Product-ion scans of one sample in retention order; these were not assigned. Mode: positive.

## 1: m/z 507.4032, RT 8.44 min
| m/z | rel. int. |
|---|---|
| 113.1311 | 42 |
| 167.0670 | 39 |
| 223.1300 | 679 |
| 224.1296 | 108 |
| 267.2627 | 57 |
| 464.0510 | 46 |
| 504.3717 | 74 |
| 505.3410 | 76 |
| 505.3843 | 44 |
| 507.4065 | 999 |

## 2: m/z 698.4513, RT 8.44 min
| m/z | rel. int. |
|---|---|
| 87.0443 | 210 |
| 145.0868 | 57 |
| 197.1200 | 45 |
| 203.1298 | 48 |
| 226.1160 | 49 |
| 401.2289 | 60 |
| 695.5083 | 68 |
| 695.9753 | 302 |
| 696.4769 | 338 |
| 698.4500 | 999 |

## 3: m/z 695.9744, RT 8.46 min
| m/z | rel. int. |
|---|---|
| 87.0442 | 999 |
| 200.1193 | 168 |
| 229.1412 | 259 |
| 243.1647 | 158 |
| 359.2054 | 178 |
| 692.4669 | 163 |
| 692.5025 | 205 |
| 693.4935 | 691 |
| 693.9933 | 158 |
| 695.9761 | 972 |

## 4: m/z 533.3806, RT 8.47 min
| m/z | rel. int. |
|---|---|
| 146.1378 | 14 |
| 147.0421 | 53 |
| 205.0788 | 18 |
| 243.8690 | 14 |
| 282.2772 | 24 |
| 408.3189 | 15 |
| 499.3529 | 15 |
| 530.3463 | 17 |
| 531.3660 | 155 |
| 533.3817 | 999 |

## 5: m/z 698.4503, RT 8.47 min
| m/z | rel. int. |
|---|---|
| 87.0462 | 85 |
| 200.1186 | 72 |
| 229.1468 | 51 |
| 258.1663 | 58 |
| 675.4467 | 92 |
| 695.5228 | 58 |
| 695.9732 | 259 |
| 696.4730 | 279 |
| 696.5321 | 53 |
| 698.4525 | 999 |

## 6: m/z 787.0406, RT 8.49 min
| m/z | rel. int. |
|---|---|
| 175.1359 | 115 |
| 184.0761 | 90 |
| 186.1251 | 86 |
| 277.2069 | 89 |
| 783.5073 | 109 |
| 783.5741 | 168 |
| 784.0567 | 424 |
| 784.5722 | 355 |
| 785.5120 | 175 |
| 787.0428 | 999 |

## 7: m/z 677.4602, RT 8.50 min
| m/z | rel. int. |
|---|---|
| 87.0440 | 99 |
| 337.1045 | 96 |
| 365.1339 | 411 |
| 366.1385 | 92 |
| 489.3576 | 96 |
| 538.5194 | 405 |
| 539.5231 | 123 |
| 674.5479 | 64 |
| 675.4559 | 166 |
| 677.4581 | 999 |

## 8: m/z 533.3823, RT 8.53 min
| m/z | rel. int. |
|---|---|
| 133.0828 | 10 |
| 186.1257 | 9 |
| 249.0987 | 13 |
| 282.2815 | 39 |
| 292.1432 | 9 |
| 305.1253 | 9 |
| 494.3625 | 9 |
| 530.3410 | 13 |
| 531.3826 | 74 |
| 533.3815 | 999 |

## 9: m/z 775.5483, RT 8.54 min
| m/z | rel. int. |
|---|---|
| 117.0912 | 999 |
| 175.1331 | 454 |
| 184.0726 | 371 |
| 186.1269 | 264 |
| 215.1475 | 455 |
| 233.1727 | 229 |
| 244.1658 | 191 |
| 273.1894 | 341 |
| 302.2089 | 207 |
| 505.3356 | 227 |

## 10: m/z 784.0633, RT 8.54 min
| m/z | rel. int. |
|---|---|
| 243.2101 | 320 |
| 260.2392 | 992 |
| 588.5363 | 842 |
| 606.5453 | 282 |
| 750.5863 | 999 |
| 751.5952 | 288 |
| 780.4567 | 350 |
| 781.4684 | 232 |
| 781.5822 | 296 |
| 784.0571 | 905 |

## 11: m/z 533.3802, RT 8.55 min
| m/z | rel. int. |
|---|---|
| 121.1065 | 26 |
| 125.1005 | 30 |
| 250.1638 | 23 |
| 261.1342 | 37 |
| 275.1251 | 23 |
| 275.1660 | 28 |
| 282.2757 | 54 |
| 473.3584 | 32 |
| 531.3693 | 153 |
| 533.3805 | 999 |

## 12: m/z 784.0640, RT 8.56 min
| m/z | rel. int. |
|---|---|
| 117.0923 | 291 |
| 175.1315 | 249 |
| 243.2094 | 229 |
| 260.2352 | 236 |
| 505.3356 | 223 |
| 588.5346 | 313 |
| 750.5852 | 243 |
| 780.4601 | 316 |
| 781.5822 | 229 |
| 784.0648 | 999 |

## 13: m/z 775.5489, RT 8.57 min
| m/z | rel. int. |
|---|---|
| 117.0906 | 999 |
| 175.1338 | 857 |
| 184.0745 | 430 |
| 186.1230 | 567 |
| 215.1464 | 526 |
| 233.1758 | 458 |
| 244.1674 | 677 |
| 273.1877 | 468 |
| 302.2101 | 528 |
| 389.2489 | 423 |

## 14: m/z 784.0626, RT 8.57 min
| m/z | rel. int. |
|---|---|
| 117.0908 | 320 |
| 175.1346 | 238 |
| 260.2390 | 259 |
| 273.1875 | 175 |
| 447.2931 | 147 |
| 621.4189 | 189 |
| 780.4560 | 241 |
| 781.4619 | 156 |
| 781.5867 | 322 |
| 784.0661 | 999 |

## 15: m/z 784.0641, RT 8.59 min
| m/z | rel. int. |
|---|---|
| 117.0903 | 252 |
| 175.1343 | 210 |
| 389.2588 | 155 |
| 447.2943 | 215 |
| 621.4256 | 187 |
| 679.4608 | 215 |
| 780.4540 | 338 |
| 781.4607 | 165 |
| 781.5771 | 244 |
| 784.0659 | 999 |

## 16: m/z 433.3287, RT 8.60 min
| m/z | rel. int. |
|---|---|
| 85.0662 | 45 |
| 149.0578 | 200 |
| 149.1309 | 59 |
| 175.1155 | 47 |
| 395.3690 | 95 |
| 412.3732 | 61 |
| 430.3783 | 89 |
| 431.2969 | 59 |
| 431.3767 | 105 |
| 433.3299 | 999 |

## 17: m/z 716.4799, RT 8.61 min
| m/z | rel. int. |
|---|---|
| 81.0274 | 165 |
| 87.0440 | 999 |
| 200.1190 | 159 |
| 203.1297 | 280 |
| 261.1711 | 159 |
| 262.2555 | 346 |
| 554.4794 | 229 |
| 696.5412 | 271 |
| 713.4568 | 155 |
| 714.5032 | 145 |

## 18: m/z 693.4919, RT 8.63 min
| m/z | rel. int. |
|---|---|
| 101.0712 | 70 |
| 264.2650 | 77 |
| 550.5154 | 57 |
| 673.5276 | 41 |
| 675.5709 | 37 |
| 690.4647 | 72 |
| 690.6302 | 38 |
| 691.4188 | 58 |
| 691.4764 | 228 |
| 693.4921 | 999 |

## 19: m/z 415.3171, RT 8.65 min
| m/z | rel. int. |
|---|---|
| 145.1038 | 56 |
| 149.1339 | 105 |
| 161.0983 | 56 |
| 172.1131 | 50 |
| 177.0906 | 50 |
| 199.1554 | 50 |
| 413.2815 | 53 |
| 413.3547 | 70 |
| 413.3912 | 86 |
| 415.3189 | 999 |

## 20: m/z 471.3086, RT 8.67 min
| m/z | rel. int. |
|---|---|
| 161.0828 | 50 |
| 217.1257 | 50 |
| 296.2528 | 50 |
| 431.3803 | 118 |
| 468.3791 | 118 |
| 468.5421 | 73 |
| 469.3460 | 68 |
| 469.3906 | 139 |
| 469.5555 | 53 |
| 471.3139 | 999 |

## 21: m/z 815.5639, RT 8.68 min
| m/z | rel. int. |
|---|---|
| 117.0920 | 46 |
| 273.1856 | 44 |
| 365.1358 | 77 |
| 471.3436 | 75 |
| 811.4778 | 65 |
| 812.5738 | 37 |
| 813.0788 | 109 |
| 813.5285 | 51 |
| 813.5864 | 193 |
| 815.5636 | 999 |

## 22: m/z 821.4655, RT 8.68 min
| m/z | rel. int. |
|---|---|
| 175.1325 | 79 |
| 619.3507 | 65 |
| 765.4003 | 93 |
| 766.4072 | 53 |
| 817.0671 | 114 |
| 817.5728 | 101 |
| 818.5873 | 137 |
| 819.4641 | 62 |
| 819.5992 | 159 |
| 821.4680 | 999 |

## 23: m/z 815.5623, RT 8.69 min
| m/z | rel. int. |
|---|---|
| 117.0926 | 37 |
| 175.1325 | 67 |
| 353.0171 | 38 |
| 365.1377 | 53 |
| 471.3393 | 47 |
| 472.3568 | 31 |
| 811.5778 | 36 |
| 813.0856 | 158 |
| 813.5890 | 165 |
| 815.5632 | 999 |

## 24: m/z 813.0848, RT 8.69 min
| m/z | rel. int. |
|---|---|
| 117.0910 | 461 |
| 353.0098 | 158 |
| 365.1395 | 433 |
| 471.3461 | 503 |
| 809.4710 | 689 |
| 809.5962 | 363 |
| 810.4697 | 874 |
| 810.6038 | 321 |
| 811.4814 | 304 |
| 813.0864 | 999 |

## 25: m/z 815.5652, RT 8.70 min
| m/z | rel. int. |
|---|---|
| 117.0914 | 53 |
| 175.1358 | 30 |
| 263.0201 | 32 |
| 355.0342 | 38 |
| 365.1352 | 36 |
| 725.4116 | 28 |
| 727.4261 | 35 |
| 813.0836 | 175 |
| 813.5864 | 164 |
| 815.5626 | 999 |

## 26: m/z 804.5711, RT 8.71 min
| m/z | rel. int. |
|---|---|
| 117.0912 | 690 |
| 175.1325 | 493 |
| 191.0344 | 191 |
| 215.1474 | 228 |
| 219.0305 | 210 |
| 244.1645 | 212 |
| 355.0311 | 999 |
| 541.2328 | 284 |
| 597.2875 | 186 |
| 727.4284 | 155 |

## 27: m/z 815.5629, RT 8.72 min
| m/z | rel. int. |
|---|---|
| 117.0907 | 32 |
| 191.0332 | 22 |
| 309.0259 | 27 |
| 355.0301 | 111 |
| 505.3443 | 23 |
| 727.4319 | 54 |
| 812.6010 | 23 |
| 813.0851 | 133 |
| 813.5882 | 147 |
| 815.5626 | 999 |

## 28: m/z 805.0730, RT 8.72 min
| m/z | rel. int. |
|---|---|
| 117.0904 | 599 |
| 175.1327 | 329 |
| 186.1238 | 378 |
| 191.0335 | 280 |
| 215.1463 | 476 |
| 233.1737 | 309 |
| 273.1862 | 345 |
| 309.0230 | 310 |
| 355.0281 | 999 |
| 597.2940 | 273 |

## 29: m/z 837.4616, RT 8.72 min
| m/z | rel. int. |
|---|---|
| 365.1941 | 42 |
| 579.2759 | 53 |
| 595.2007 | 37 |
| 635.3409 | 57 |
| 725.3337 | 52 |
| 781.4011 | 95 |
| 834.5699 | 37 |
| 835.4768 | 153 |
| 835.5590 | 61 |
| 837.4633 | 999 |

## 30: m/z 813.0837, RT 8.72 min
| m/z | rel. int. |
|---|---|
| 117.0916 | 305 |
| 175.1311 | 166 |
| 233.1757 | 124 |
| 273.1878 | 163 |
| 355.0346 | 227 |
| 563.3704 | 180 |
| 621.4228 | 115 |
| 810.6073 | 122 |
| 811.1115 | 139 |
| 813.0875 | 999 |

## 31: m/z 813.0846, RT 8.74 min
| m/z | rel. int. |
|---|---|
| 117.0904 | 396 |
| 175.1348 | 159 |
| 244.1665 | 133 |
| 355.0296 | 157 |
| 499.3763 | 158 |
| 505.3370 | 214 |
| 563.3781 | 186 |
| 621.4194 | 167 |
| 811.1109 | 144 |
| 813.0853 | 999 |

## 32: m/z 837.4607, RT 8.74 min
| m/z | rel. int. |
|---|---|
| 365.1379 | 56 |
| 499.3683 | 60 |
| 635.3304 | 54 |
| 725.3278 | 81 |
| 781.4045 | 124 |
| 833.5698 | 72 |
| 834.5643 | 55 |
| 835.4842 | 246 |
| 835.6101 | 58 |
| 837.4620 | 999 |

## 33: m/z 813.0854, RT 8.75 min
| m/z | rel. int. |
|---|---|
| 117.0907 | 272 |
| 175.1341 | 148 |
| 505.3421 | 116 |
| 563.3687 | 134 |
| 737.5070 | 103 |
| 795.5359 | 110 |
| 804.5807 | 104 |
| 810.6114 | 208 |
| 811.1070 | 114 |
| 813.0825 | 999 |

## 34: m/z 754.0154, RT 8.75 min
| m/z | rel. int. |
|---|---|
| 81.0308 | 232 |
| 87.0446 | 700 |
| 117.0929 | 253 |
| 203.1290 | 192 |
| 229.1425 | 168 |
| 337.1049 | 513 |
| 750.5336 | 168 |
| 751.4741 | 233 |
| 751.5528 | 459 |
| 754.0175 | 999 |

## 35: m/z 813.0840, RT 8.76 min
| m/z | rel. int. |
|---|---|
| 117.0905 | 274 |
| 175.1342 | 265 |
| 244.1696 | 135 |
| 389.2567 | 200 |
| 447.2942 | 202 |
| 505.3365 | 231 |
| 563.3804 | 267 |
| 621.4147 | 267 |
| 679.4546 | 195 |
| 813.0848 | 999 |

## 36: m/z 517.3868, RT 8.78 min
| m/z | rel. int. |
|---|---|
| 107.0882 | 13 |
| 195.1390 | 28 |
| 233.1154 | 372 |
| 234.1187 | 46 |
| 235.1294 | 97 |
| 251.1269 | 16 |
| 414.3362 | 13 |
| 415.3023 | 11 |
| 515.3638 | 95 |
| 517.3861 | 999 |

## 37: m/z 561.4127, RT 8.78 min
| m/z | rel. int. |
|---|---|
| 277.1435 | 70 |
| 305.1692 | 663 |
| 306.1737 | 115 |
| 310.3119 | 145 |
| 558.3837 | 79 |
| 558.4490 | 75 |
| 559.3810 | 355 |
| 559.4732 | 131 |
| 559.5166 | 98 |
| 561.4136 | 999 |

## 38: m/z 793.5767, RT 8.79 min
| m/z | rel. int. |
|---|---|
| 99.0802 | 448 |
| 108.0846 | 454 |
| 115.0753 | 365 |
| 117.0907 | 761 |
| 157.1217 | 285 |
| 175.1330 | 947 |
| 204.1577 | 270 |
| 233.1775 | 999 |
| 291.2176 | 325 |
| 349.2596 | 321 |

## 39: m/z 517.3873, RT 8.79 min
| m/z | rel. int. |
|---|---|
| 195.1354 | 28 |
| 196.1376 | 32 |
| 233.1144 | 637 |
| 234.1199 | 57 |
| 235.1306 | 153 |
| 236.1359 | 46 |
| 251.1211 | 29 |
| 309.2804 | 22 |
| 515.3561 | 137 |
| 517.3856 | 999 |

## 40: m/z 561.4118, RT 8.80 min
| m/z | rel. int. |
|---|---|
| 121.1031 | 124 |
| 282.2797 | 195 |
| 305.1712 | 498 |
| 306.1765 | 163 |
| 310.3113 | 102 |
| 558.4076 | 101 |
| 558.4568 | 140 |
| 559.3806 | 472 |
| 559.4698 | 122 |
| 561.4167 | 999 |

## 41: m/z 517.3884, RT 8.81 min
| m/z | rel. int. |
|---|---|
| 95.0858 | 43 |
| 233.0732 | 36 |
| 233.1145 | 759 |
| 234.1217 | 138 |
| 235.1280 | 277 |
| 236.1324 | 35 |
| 251.1247 | 54 |
| 515.1782 | 34 |
| 515.3573 | 248 |
| 517.3876 | 999 |

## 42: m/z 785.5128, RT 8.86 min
| m/z | rel. int. |
|---|---|
| 81.0326 | 76 |
| 87.0443 | 232 |
| 200.1235 | 33 |
| 229.1459 | 57 |
| 733.4659 | 30 |
| 762.5071 | 37 |
| 782.5609 | 62 |
| 783.0370 | 388 |
| 783.5386 | 380 |
| 785.5164 | 999 |

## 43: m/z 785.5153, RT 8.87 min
| m/z | rel. int. |
|---|---|
| 87.0428 | 240 |
| 115.0738 | 39 |
| 203.1262 | 53 |
| 287.1765 | 34 |
| 762.5122 | 79 |
| 763.0189 | 38 |
| 781.5576 | 61 |
| 783.0380 | 405 |
| 783.5355 | 386 |
| 785.5167 | 999 |

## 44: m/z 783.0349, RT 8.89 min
| m/z | rel. int. |
|---|---|
| 87.0433 | 825 |
| 137.0989 | 102 |
| 233.1763 | 104 |
| 762.5082 | 262 |
| 779.4496 | 234 |
| 779.5496 | 182 |
| 780.5553 | 240 |
| 781.0576 | 184 |
| 781.5275 | 104 |
| 783.0343 | 999 |

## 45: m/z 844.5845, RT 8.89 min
| m/z | rel. int. |
|---|---|
| 117.0903 | 40 |
| 175.1297 | 20 |
| 244.1674 | 17 |
| 273.1855 | 27 |
| 505.3330 | 19 |
| 621.4295 | 23 |
| 841.5782 | 70 |
| 842.1071 | 223 |
| 842.6072 | 218 |
| 844.5838 | 999 |

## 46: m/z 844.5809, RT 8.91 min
| m/z | rel. int. |
|---|---|
| 117.0917 | 48 |
| 175.1347 | 31 |
| 273.1868 | 25 |
| 505.3358 | 35 |
| 621.4194 | 33 |
| 737.5040 | 23 |
| 841.5814 | 52 |
| 842.1030 | 175 |
| 842.6025 | 198 |
| 844.5842 | 999 |

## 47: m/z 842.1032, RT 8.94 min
| m/z | rel. int. |
|---|---|
| 117.0909 | 206 |
| 233.1744 | 169 |
| 389.2524 | 154 |
| 447.2959 | 293 |
| 505.3371 | 227 |
| 563.3787 | 323 |
| 621.4175 | 291 |
| 679.4577 | 212 |
| 737.5038 | 200 |
| 842.1041 | 999 |

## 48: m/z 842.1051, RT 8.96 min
| m/z | rel. int. |
|---|---|
| 117.0918 | 241 |
| 389.2523 | 218 |
| 447.2876 | 298 |
| 505.3309 | 246 |
| 563.3730 | 225 |
| 621.4152 | 284 |
| 679.4605 | 262 |
| 737.5001 | 176 |
| 839.6271 | 200 |
| 842.1022 | 999 |

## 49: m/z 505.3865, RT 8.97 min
| m/z | rel. int. |
|---|---|
| 137.0960 | 22 |
| 163.1130 | 21 |
| 219.0994 | 50 |
| 249.1465 | 606 |
| 250.1501 | 89 |
| 422.3608 | 22 |
| 457.2707 | 24 |
| 503.2853 | 141 |
| 503.3742 | 118 |
| 505.3863 | 999 |

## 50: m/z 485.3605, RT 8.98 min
| m/z | rel. int. |
|---|---|
| 99.0821 | 42 |
| 109.1032 | 52 |
| 175.1488 | 62 |
| 197.2017 | 65 |
| 201.0897 | 306 |
| 309.2918 | 49 |
| 337.3520 | 47 |
| 464.4973 | 49 |
| 483.3513 | 82 |
| 485.3566 | 999 |

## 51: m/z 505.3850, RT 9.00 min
| m/z | rel. int. |
|---|---|
| 109.0669 | 34 |
| 203.1470 | 49 |
| 206.1326 | 34 |
| 227.0889 | 28 |
| 249.1461 | 475 |
| 250.1513 | 78 |
| 457.2760 | 34 |
| 503.2810 | 239 |
| 503.3797 | 74 |
| 505.3872 | 999 |

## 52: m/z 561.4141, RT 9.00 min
| m/z | rel. int. |
|---|---|
| 281.2955 | 114 |
| 282.2803 | 999 |
| 283.2802 | 118 |
| 299.3059 | 158 |
| 309.3284 | 161 |
| 310.3116 | 930 |
| 327.3342 | 120 |
| 559.3869 | 137 |
| 559.4688 | 52 |
| 561.4159 | 321 |

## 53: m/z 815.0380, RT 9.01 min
| m/z | rel. int. |
|---|---|
| 87.0445 | 226 |
| 791.5373 | 108 |
| 792.0399 | 104 |
| 792.5530 | 46 |
| 811.5800 | 61 |
| 812.0593 | 352 |
| 812.5647 | 266 |
| 812.6400 | 77 |
| 813.0680 | 186 |
| 815.0385 | 999 |

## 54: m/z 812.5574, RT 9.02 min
| m/z | rel. int. |
|---|---|
| 87.0444 | 539 |
| 117.0921 | 123 |
| 652.5893 | 120 |
| 763.0334 | 141 |
| 791.5241 | 122 |
| 792.0427 | 182 |
| 809.5909 | 330 |
| 810.0785 | 223 |
| 810.5988 | 207 |
| 812.5605 | 999 |

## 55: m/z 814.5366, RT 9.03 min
| m/z | rel. int. |
|---|---|
| 87.0442 | 289 |
| 258.1607 | 44 |
| 791.5389 | 64 |
| 792.0375 | 59 |
| 792.5447 | 40 |
| 811.5635 | 59 |
| 811.6110 | 66 |
| 812.0518 | 318 |
| 812.5609 | 443 |
| 814.5362 | 999 |

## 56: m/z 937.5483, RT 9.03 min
| m/z | rel. int. |
|---|---|
| 251.1343 | 38 |
| 751.3577 | 83 |
| 765.5789 | 52 |
| 805.4073 | 34 |
| 807.4099 | 68 |
| 881.4960 | 47 |
| 935.4419 | 37 |
| 935.5342 | 561 |
| 935.6398 | 34 |
| 937.5515 | 999 |

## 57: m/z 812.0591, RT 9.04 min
| m/z | rel. int. |
|---|---|
| 87.0440 | 820 |
| 203.1315 | 124 |
| 229.1428 | 158 |
| 652.5804 | 133 |
| 791.5308 | 148 |
| 792.0337 | 301 |
| 792.5356 | 134 |
| 809.5814 | 258 |
| 810.0847 | 284 |
| 812.0608 | 999 |

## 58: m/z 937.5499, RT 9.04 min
| m/z | rel. int. |
|---|---|
| 395.0204 | 40 |
| 677.2744 | 21 |
| 751.3465 | 25 |
| 765.5679 | 23 |
| 808.4166 | 33 |
| 842.4844 | 26 |
| 881.4865 | 52 |
| 882.4907 | 21 |
| 935.5344 | 259 |
| 937.5508 | 999 |

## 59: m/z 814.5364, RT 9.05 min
| m/z | rel. int. |
|---|---|
| 87.0439 | 204 |
| 200.1205 | 71 |
| 229.1386 | 52 |
| 792.0381 | 104 |
| 811.5552 | 60 |
| 811.6052 | 42 |
| 812.0583 | 289 |
| 812.5593 | 347 |
| 812.6313 | 94 |
| 814.5358 | 999 |

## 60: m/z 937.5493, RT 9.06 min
| m/z | rel. int. |
|---|---|
| 251.1290 | 25 |
| 395.0245 | 51 |
| 751.3503 | 30 |
| 807.4146 | 53 |
| 808.4161 | 32 |
| 842.4915 | 40 |
| 881.4842 | 40 |
| 882.4858 | 22 |
| 935.5319 | 200 |
| 937.5504 | 999 |

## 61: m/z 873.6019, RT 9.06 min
| m/z | rel. int. |
|---|---|
| 117.0908 | 60 |
| 233.1771 | 22 |
| 389.2472 | 25 |
| 563.3757 | 25 |
| 679.4708 | 25 |
| 869.6310 | 29 |
| 870.6196 | 28 |
| 871.1339 | 131 |
| 871.6230 | 175 |
| 873.6046 | 999 |

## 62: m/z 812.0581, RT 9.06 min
| m/z | rel. int. |
|---|---|
| 87.0436 | 468 |
| 203.1317 | 118 |
| 652.5863 | 118 |
| 769.0377 | 107 |
| 778.6082 | 104 |
| 792.0399 | 170 |
| 809.5474 | 153 |
| 809.6044 | 131 |
| 810.0751 | 233 |
| 812.0579 | 999 |

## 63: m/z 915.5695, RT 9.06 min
| m/z | rel. int. |
|---|---|
| 249.0426 | 232 |
| 275.0173 | 233 |
| 321.0250 | 201 |
| 349.0215 | 182 |
| 395.0243 | 999 |
| 396.0329 | 215 |
| 413.0355 | 530 |
| 414.0351 | 222 |
| 789.9915 | 218 |
| 841.4967 | 190 |

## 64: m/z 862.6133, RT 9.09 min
| m/z | rel. int. |
|---|---|
| 99.0791 | 342 |
| 115.0742 | 488 |
| 117.0899 | 999 |
| 157.1219 | 483 |
| 175.1343 | 786 |
| 215.1437 | 667 |
| 233.1755 | 748 |
| 302.2112 | 403 |
| 389.2534 | 492 |
| 621.4200 | 476 |

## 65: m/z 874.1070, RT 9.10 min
| m/z | rel. int. |
|---|---|
| 117.0924 | 33 |
| 175.1338 | 28 |
| 447.2936 | 34 |
| 621.4172 | 40 |
| 679.4555 | 27 |
| 871.1265 | 188 |
| 871.6254 | 152 |
| 872.1260 | 78 |
| 872.5897 | 129 |
| 874.1046 | 999 |

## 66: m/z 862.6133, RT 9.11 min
| m/z | rel. int. |
|---|---|
| 117.0906 | 999 |
| 175.1327 | 696 |
| 186.1239 | 334 |
| 215.1442 | 313 |
| 233.1774 | 396 |
| 244.1674 | 551 |
| 273.1881 | 433 |
| 291.2154 | 281 |
| 302.2085 | 303 |
| 331.2331 | 329 |

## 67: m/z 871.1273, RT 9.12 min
| m/z | rel. int. |
|---|---|
| 117.0915 | 134 |
| 389.2508 | 95 |
| 447.2972 | 96 |
| 505.3310 | 117 |
| 563.3750 | 136 |
| 621.4201 | 105 |
| 679.4705 | 91 |
| 868.6406 | 195 |
| 869.1569 | 101 |
| 871.1249 | 999 |

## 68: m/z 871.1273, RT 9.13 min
| m/z | rel. int. |
|---|---|
| 117.0913 | 145 |
| 175.1312 | 129 |
| 389.2493 | 156 |
| 447.2955 | 163 |
| 505.3352 | 165 |
| 563.3752 | 275 |
| 621.4206 | 211 |
| 679.4588 | 220 |
| 737.5021 | 190 |
| 871.1298 | 999 |

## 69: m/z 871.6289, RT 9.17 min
| m/z | rel. int. |
|---|---|
| 117.0899 | 301 |
| 175.1327 | 182 |
| 447.2914 | 248 |
| 505.3336 | 289 |
| 563.3749 | 317 |
| 621.4178 | 239 |
| 679.4596 | 279 |
| 737.4974 | 192 |
| 795.5411 | 178 |
| 871.6351 | 999 |

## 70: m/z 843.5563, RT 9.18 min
| m/z | rel. int. |
|---|---|
| 87.0437 | 135 |
| 99.0798 | 29 |
| 233.1743 | 29 |
| 820.5527 | 81 |
| 821.0494 | 54 |
| 821.5594 | 37 |
| 839.5583 | 36 |
| 841.0794 | 214 |
| 841.5824 | 328 |
| 843.5576 | 999 |

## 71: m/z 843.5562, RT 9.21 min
| m/z | rel. int. |
|---|---|
| 87.0431 | 194 |
| 258.1607 | 52 |
| 527.4056 | 58 |
| 591.3774 | 43 |
| 820.5538 | 50 |
| 821.0538 | 108 |
| 821.5555 | 61 |
| 841.0834 | 348 |
| 841.5797 | 465 |
| 843.5591 | 999 |

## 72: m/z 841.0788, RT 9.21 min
| m/z | rel. int. |
|---|---|
| 87.0441 | 999 |
| 203.1293 | 160 |
| 241.1074 | 138 |
| 820.5405 | 274 |
| 821.0550 | 303 |
| 837.6273 | 176 |
| 838.6058 | 282 |
| 839.1040 | 296 |
| 839.5640 | 199 |
| 841.0798 | 933 |

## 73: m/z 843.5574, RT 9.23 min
| m/z | rel. int. |
|---|---|
| 87.0427 | 139 |
| 203.1228 | 54 |
| 527.4038 | 59 |
| 820.5651 | 82 |
| 821.0542 | 42 |
| 839.6212 | 73 |
| 840.6044 | 45 |
| 841.0787 | 328 |
| 841.5809 | 477 |
| 843.5565 | 999 |

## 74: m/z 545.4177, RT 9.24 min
| m/z | rel. int. |
|---|---|
| 207.1225 | 47 |
| 215.1738 | 33 |
| 233.1165 | 235 |
| 234.1218 | 86 |
| 261.1413 | 54 |
| 262.1457 | 41 |
| 524.5073 | 50 |
| 543.4042 | 73 |
| 543.4856 | 43 |
| 545.4153 | 999 |

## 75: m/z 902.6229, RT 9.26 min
| m/z | rel. int. |
|---|---|
| 175.1341 | 46 |
| 621.4312 | 57 |
| 734.5229 | 44 |
| 898.6732 | 46 |
| 899.1284 | 38 |
| 899.6238 | 66 |
| 899.6848 | 68 |
| 900.1403 | 156 |
| 900.6491 | 180 |
| 902.6241 | 999 |

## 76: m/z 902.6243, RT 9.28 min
| m/z | rel. int. |
|---|---|
| 117.0907 | 49 |
| 175.1359 | 24 |
| 447.2918 | 28 |
| 679.4559 | 43 |
| 737.4896 | 41 |
| 899.6235 | 36 |
| 899.6662 | 34 |
| 900.1436 | 149 |
| 900.6478 | 189 |
| 902.6264 | 999 |

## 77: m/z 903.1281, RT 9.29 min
| m/z | rel. int. |
|---|---|
| 117.0904 | 38 |
| 175.1315 | 28 |
| 447.2943 | 23 |
| 899.1401 | 20 |
| 899.6445 | 30 |
| 900.1476 | 254 |
| 900.6517 | 259 |
| 901.1519 | 138 |
| 901.6235 | 146 |
| 903.1255 | 999 |

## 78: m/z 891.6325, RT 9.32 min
| m/z | rel. int. |
|---|---|
| 117.0908 | 877 |
| 175.1326 | 999 |
| 186.1240 | 415 |
| 215.1454 | 736 |
| 233.1751 | 576 |
| 244.1668 | 869 |
| 273.1859 | 616 |
| 302.2080 | 594 |
| 505.3373 | 426 |
| 621.4174 | 370 |

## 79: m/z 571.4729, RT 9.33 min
| m/z | rel. int. |
|---|---|
| 157.1033 | 20 |
| 261.1493 | 39 |
| 411.3628 | 999 |
| 412.3682 | 362 |
| 413.3657 | 56 |
| 553.4301 | 25 |

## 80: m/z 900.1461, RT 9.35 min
| m/z | rel. int. |
|---|---|
| 175.1335 | 148 |
| 447.2927 | 173 |
| 505.3348 | 140 |
| 563.3782 | 243 |
| 621.4200 | 207 |
| 679.4585 | 320 |
| 737.4987 | 171 |
| 897.6709 | 194 |
| 898.1749 | 162 |
| 900.1490 | 999 |

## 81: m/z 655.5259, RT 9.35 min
| m/z | rel. int. |
|---|---|
| 106.0494 | 520 |
| 145.0622 | 365 |
| 280.2647 | 612 |
| 308.2592 | 999 |
| 309.2644 | 336 |
| 326.2722 | 367 |
| 395.2910 | 358 |
| 413.2999 | 642 |
| 637.5145 | 510 |
| 655.5196 | 704 |

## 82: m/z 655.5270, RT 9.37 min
| m/z | rel. int. |
|---|---|
| 106.0510 | 278 |
| 145.0640 | 210 |
| 251.2381 | 368 |
| 308.2596 | 999 |
| 309.2633 | 190 |
| 326.2667 | 198 |
| 413.2996 | 370 |
| 637.5125 | 401 |
| 653.5148 | 195 |
| 655.5197 | 539 |

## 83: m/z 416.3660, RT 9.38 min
| m/z | rel. int. |
|---|---|
| 123.0826 | 36 |
| 150.0667 | 113 |
| 151.0757 | 759 |
| 152.0809 | 112 |
| 164.0833 | 48 |
| 177.0897 | 41 |
| 191.1062 | 146 |
| 192.1100 | 34 |
| 205.1209 | 27 |
| 416.3660 | 999 |

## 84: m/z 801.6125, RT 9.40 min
| m/z | rel. int. |
|---|---|
| 117.0896 | 54 |
| 133.0997 | 46 |
| 157.1203 | 51 |
| 227.2038 | 61 |
| 291.2194 | 69 |
| 371.2444 | 47 |
| 798.6313 | 85 |
| 799.5778 | 97 |
| 799.6485 | 66 |
| 801.6044 | 999 |

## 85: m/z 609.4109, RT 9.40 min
| m/z | rel. int. |
|---|---|
| 81.0314 | 80 |
| 175.1318 | 108 |
| 186.1239 | 117 |
| 247.8312 | 124 |
| 248.1681 | 87 |
| 325.2207 | 89 |
| 380.2480 | 69 |
| 390.2638 | 79 |
| 607.4505 | 113 |
| 609.4156 | 999 |

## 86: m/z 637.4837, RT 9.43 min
| m/z | rel. int. |
|---|---|
| 121.1020 | 68 |
| 150.0999 | 44 |
| 307.2681 | 116 |
| 325.1993 | 53 |
| 343.1852 | 55 |
| 411.3610 | 999 |
| 412.3650 | 329 |
| 634.4847 | 61 |
| 635.4102 | 75 |
| 635.5228 | 335 |

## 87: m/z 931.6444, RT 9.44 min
| m/z | rel. int. |
|---|---|
| 117.0921 | 36 |
| 175.1330 | 101 |
| 233.1810 | 31 |
| 447.2931 | 32 |
| 927.6360 | 56 |
| 927.6910 | 52 |
| 928.6473 | 119 |
| 929.1663 | 351 |
| 929.6752 | 284 |
| 931.6489 | 999 |

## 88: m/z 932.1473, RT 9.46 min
| m/z | rel. int. |
|---|---|
| 117.0921 | 45 |
| 215.1493 | 30 |
| 505.3397 | 28 |
| 563.3741 | 28 |
| 589.4603 | 24 |
| 928.6536 | 73 |
| 929.1680 | 182 |
| 929.6715 | 239 |
| 930.1699 | 75 |
| 932.1476 | 999 |

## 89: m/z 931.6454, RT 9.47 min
| m/z | rel. int. |
|---|---|
| 99.0798 | 28 |
| 117.0895 | 49 |
| 175.1347 | 28 |
| 233.1792 | 26 |
| 795.5567 | 26 |
| 911.6321 | 28 |
| 928.6634 | 72 |
| 929.1718 | 161 |
| 929.6659 | 214 |
| 931.6462 | 999 |

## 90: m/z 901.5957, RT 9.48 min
| m/z | rel. int. |
|---|---|
| 87.0435 | 238 |
| 117.0908 | 44 |
| 878.5972 | 75 |
| 879.0961 | 81 |
| 879.5758 | 43 |
| 897.6443 | 51 |
| 898.6707 | 45 |
| 899.1224 | 254 |
| 899.6257 | 370 |
| 901.5985 | 999 |

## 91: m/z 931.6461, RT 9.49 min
| m/z | rel. int. |
|---|---|
| 117.0907 | 24 |
| 505.3363 | 29 |
| 563.3784 | 24 |
| 621.4128 | 41 |
| 737.5041 | 28 |
| 928.1717 | 27 |
| 928.6558 | 30 |
| 929.1699 | 157 |
| 929.6740 | 182 |
| 931.6454 | 999 |

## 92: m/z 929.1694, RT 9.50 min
| m/z | rel. int. |
|---|---|
| 117.0918 | 223 |
| 175.1328 | 236 |
| 563.3793 | 180 |
| 621.4168 | 178 |
| 679.4601 | 264 |
| 737.4944 | 167 |
| 795.5398 | 168 |
| 853.5838 | 185 |
| 926.6868 | 264 |
| 929.1712 | 999 |

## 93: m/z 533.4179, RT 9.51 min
| m/z | rel. int. |
|---|---|
| 159.1156 | 40 |
| 249.1467 | 868 |
| 250.1479 | 106 |
| 282.2808 | 61 |
| 367.2010 | 21 |
| 518.4868 | 20 |
| 531.2709 | 24 |
| 531.3138 | 54 |
| 531.3824 | 58 |
| 533.4175 | 999 |

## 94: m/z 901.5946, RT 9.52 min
| m/z | rel. int. |
|---|---|
| 87.0445 | 103 |
| 175.1363 | 34 |
| 203.1273 | 49 |
| 878.6158 | 35 |
| 879.0954 | 53 |
| 897.6502 | 40 |
| 898.6451 | 31 |
| 899.1194 | 243 |
| 899.6248 | 352 |
| 901.5969 | 999 |

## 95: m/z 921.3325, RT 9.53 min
| m/z | rel. int. |
|---|---|
| 99.0983 | 448 |
| 101.1149 | 538 |
| 117.1130 | 999 |
| 157.1511 | 569 |
| 175.1664 | 786 |
| 186.1578 | 473 |
| 233.2209 | 661 |
| 244.2123 | 695 |
| 273.2386 | 734 |
| 302.2634 | 619 |

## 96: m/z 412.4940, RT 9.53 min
| m/z | rel. int. |
|---|---|
| 83.0932 | 31 |
| 83.1018 | 35 |
| 85.1174 | 40 |
| 97.1190 | 76 |
| 121.1268 | 28 |
| 135.1440 | 34 |
| 156.1651 | 24 |
| 240.2781 | 26 |
| 394.4803 | 101 |
| 412.4924 | 999 |

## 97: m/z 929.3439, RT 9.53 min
| m/z | rel. int. |
|---|---|
| 175.1664 | 123 |
| 447.3814 | 148 |
| 505.4332 | 143 |
| 563.4828 | 137 |
| 621.5355 | 228 |
| 679.5888 | 248 |
| 737.6459 | 227 |
| 795.6946 | 160 |
| 927.3704 | 138 |
| 929.3440 | 999 |

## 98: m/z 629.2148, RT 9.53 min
| m/z | rel. int. |
|---|---|
| 267.2272 | 67 |
| 317.2318 | 215 |
| 345.2713 | 64 |
| 409.3421 | 64 |
| 505.4321 | 68 |
| 621.5348 | 90 |
| 625.6133 | 94 |
| 626.6206 | 62 |
| 627.5797 | 130 |
| 629.2144 | 999 |

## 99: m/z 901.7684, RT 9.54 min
| m/z | rel. int. |
|---|---|
| 87.0594 | 159 |
| 175.1659 | 40 |
| 203.1609 | 40 |
| 878.7639 | 47 |
| 879.2593 | 132 |
| 879.7609 | 73 |
| 897.8241 | 43 |
| 899.2955 | 290 |
| 899.7985 | 375 |
| 901.7710 | 999 |

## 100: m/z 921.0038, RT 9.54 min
| m/z | rel. int. |
|---|---|
| 101.1344 | 600 |
| 117.1359 | 999 |
| 175.2000 | 766 |
| 215.2280 | 490 |
| 233.2631 | 552 |
| 244.2600 | 628 |
| 273.2902 | 551 |
| 302.3240 | 556 |
| 679.7183 | 438 |
| 917.4743 | 442 |

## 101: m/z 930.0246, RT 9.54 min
| m/z | rel. int. |
|---|---|
| 117.1343 | 139 |
| 389.3980 | 153 |
| 505.5301 | 158 |
| 563.5925 | 189 |
| 621.6555 | 193 |
| 679.7167 | 254 |
| 737.7859 | 309 |
| 795.8422 | 217 |
| 853.9078 | 163 |
| 930.0242 | 999 |

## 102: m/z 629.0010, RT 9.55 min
| m/z | rel. int. |
|---|---|
| 117.1348 | 56 |
| 186.1951 | 40 |
| 244.2612 | 48 |
| 317.2926 | 241 |
| 318.2958 | 47 |
| 447.4629 | 40 |
| 505.5226 | 44 |
| 625.7390 | 144 |
| 626.7412 | 93 |
| 629.0002 | 999 |

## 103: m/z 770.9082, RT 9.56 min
| m/z | rel. int. |
|---|---|
| 560.7548 | 101 |
| 572.7586 | 328 |
| 573.7614 | 106 |
| 590.7750 | 739 |
| 591.7774 | 249 |
| 592.7789 | 93 |
| 752.8878 | 999 |
| 753.8922 | 523 |
| 754.9008 | 119 |
| 770.8979 | 74 |

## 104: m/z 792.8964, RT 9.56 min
| m/z | rel. int. |
|---|---|
| 87.0779 | 13 |
| 101.1122 | 14 |
| 117.1345 | 13 |
| 227.2892 | 12 |
| 482.4882 | 19 |
| 788.8836 | 20 |
| 789.8698 | 39 |
| 789.9280 | 15 |
| 790.8559 | 22 |
| 792.8981 | 999 |

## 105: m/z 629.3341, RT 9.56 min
| m/z | rel. int. |
|---|---|
| 247.9227 | 55 |
| 267.2817 | 67 |
| 317.2940 | 285 |
| 318.2964 | 95 |
| 389.3937 | 58 |
| 447.4626 | 95 |
| 625.7366 | 138 |
| 626.7411 | 130 |
| 627.6975 | 110 |
| 629.3350 | 999 |

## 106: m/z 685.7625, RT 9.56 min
| m/z | rel. int. |
|---|---|
| 401.3815 | 993 |
| 402.3847 | 175 |
| 403.3766 | 34 |
| 414.4602 | 99 |
| 415.4700 | 32 |
| 513.4524 | 59 |
| 569.5362 | 35 |
| 682.8316 | 39 |
| 683.7492 | 113 |
| 685.7638 | 999 |

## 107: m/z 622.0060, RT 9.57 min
| m/z | rel. int. |
|---|---|
| 186.1970 | 417 |
| 215.2358 | 417 |
| 247.9235 | 659 |
| 273.2931 | 472 |
| 438.9572 | 443 |
| 447.4666 | 467 |
| 563.5972 | 409 |
| 619.6065 | 999 |
| 619.6843 | 414 |
| 619.7158 | 409 |

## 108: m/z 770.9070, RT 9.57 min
| m/z | rel. int. |
|---|---|
| 87.0775 | 60 |
| 572.7611 | 298 |
| 573.7631 | 132 |
| 574.7755 | 81 |
| 590.7770 | 808 |
| 591.7803 | 329 |
| 608.7921 | 72 |
| 752.8894 | 999 |
| 753.8930 | 496 |
| 754.9001 | 125 |

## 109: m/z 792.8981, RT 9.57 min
| m/z | rel. int. |
|---|---|
| 101.1109 | 22 |
| 482.4920 | 19 |
| 539.5687 | 12 |
| 630.7734 | 12 |
| 788.8685 | 19 |
| 789.8472 | 18 |
| 789.8914 | 34 |
| 790.8659 | 21 |
| 790.9241 | 21 |
| 792.8987 | 999 |

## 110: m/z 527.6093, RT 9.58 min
| m/z | rel. int. |
|---|---|
| 99.9666 | 24 |
| 215.1816 | 91 |
| 216.1917 | 23 |
| 233.2019 | 51 |
| 243.2297 | 49 |
| 245.2469 | 30 |
| 386.2400 | 21 |
| 525.0613 | 23 |
| 525.5016 | 32 |
| 527.6074 | 999 |

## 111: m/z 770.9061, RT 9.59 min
| m/z | rel. int. |
|---|---|
| 117.1369 | 130 |
| 485.4722 | 131 |
| 572.7549 | 536 |
| 573.7614 | 147 |
| 590.7739 | 881 |
| 591.7772 | 396 |
| 752.8856 | 999 |
| 753.8888 | 459 |
| 754.8930 | 160 |
| 768.8331 | 132 |

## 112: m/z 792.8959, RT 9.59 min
| m/z | rel. int. |
|---|---|
| 87.0775 | 41 |
| 101.1088 | 52 |
| 319.3355 | 20 |
| 482.4850 | 23 |
| 522.5416 | 20 |
| 788.8885 | 29 |
| 789.8333 | 42 |
| 789.8843 | 32 |
| 790.8600 | 51 |
| 792.8949 | 999 |

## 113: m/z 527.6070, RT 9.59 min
| m/z | rel. int. |
|---|---|
| 101.1097 | 48 |
| 147.1741 | 51 |
| 161.1911 | 78 |
| 215.1878 | 129 |
| 243.2326 | 113 |
| 506.6950 | 137 |
| 507.6801 | 104 |
| 524.6053 | 62 |
| 524.6434 | 97 |
| 527.6072 | 999 |

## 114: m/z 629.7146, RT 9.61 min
| m/z | rel. int. |
|---|---|
| 215.2302 | 72 |
| 247.9230 | 87 |
| 267.2814 | 82 |
| 317.2915 | 676 |
| 318.3004 | 148 |
| 345.3353 | 123 |
| 447.4669 | 79 |
| 626.7356 | 259 |
| 627.7195 | 177 |
| 629.7160 | 999 |

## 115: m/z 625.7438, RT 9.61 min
| m/z | rel. int. |
|---|---|
| 99.1186 | 78 |
| 117.1372 | 109 |
| 247.9284 | 117 |
| 295.3111 | 76 |
| 317.2951 | 531 |
| 345.3362 | 77 |
| 447.4625 | 111 |
| 497.0216 | 77 |
| 621.6533 | 119 |
| 625.7416 | 999 |

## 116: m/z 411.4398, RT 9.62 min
| m/z | rel. int. |
|---|---|
| 109.1183 | 29 |
| 123.1415 | 47 |
| 135.1428 | 36 |
| 157.1292 | 33 |
| 161.1242 | 30 |
| 163.1793 | 40 |
| 175.1454 | 39 |
| 257.2455 | 26 |
| 275.3289 | 58 |
| 411.4396 | 999 |

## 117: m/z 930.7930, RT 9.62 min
| m/z | rel. int. |
|---|---|
| 87.0608 | 147 |
| 117.1123 | 117 |
| 563.4796 | 120 |
| 621.5330 | 181 |
| 679.5902 | 136 |
| 737.6367 | 149 |
| 908.7929 | 130 |
| 928.3228 | 183 |
| 928.8218 | 250 |
| 930.8003 | 999 |

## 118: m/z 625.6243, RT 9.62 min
| m/z | rel. int. |
|---|---|
| 99.0994 | 75 |
| 117.1114 | 49 |
| 247.8794 | 53 |
| 295.2466 | 50 |
| 317.2307 | 137 |
| 563.4836 | 51 |
| 621.5375 | 95 |
| 622.5139 | 57 |
| 623.5801 | 108 |
| 625.6198 | 999 |

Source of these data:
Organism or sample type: Homo sapiens
Mass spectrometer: maXis
Sample: material: feces
Title: Danone fermentation study
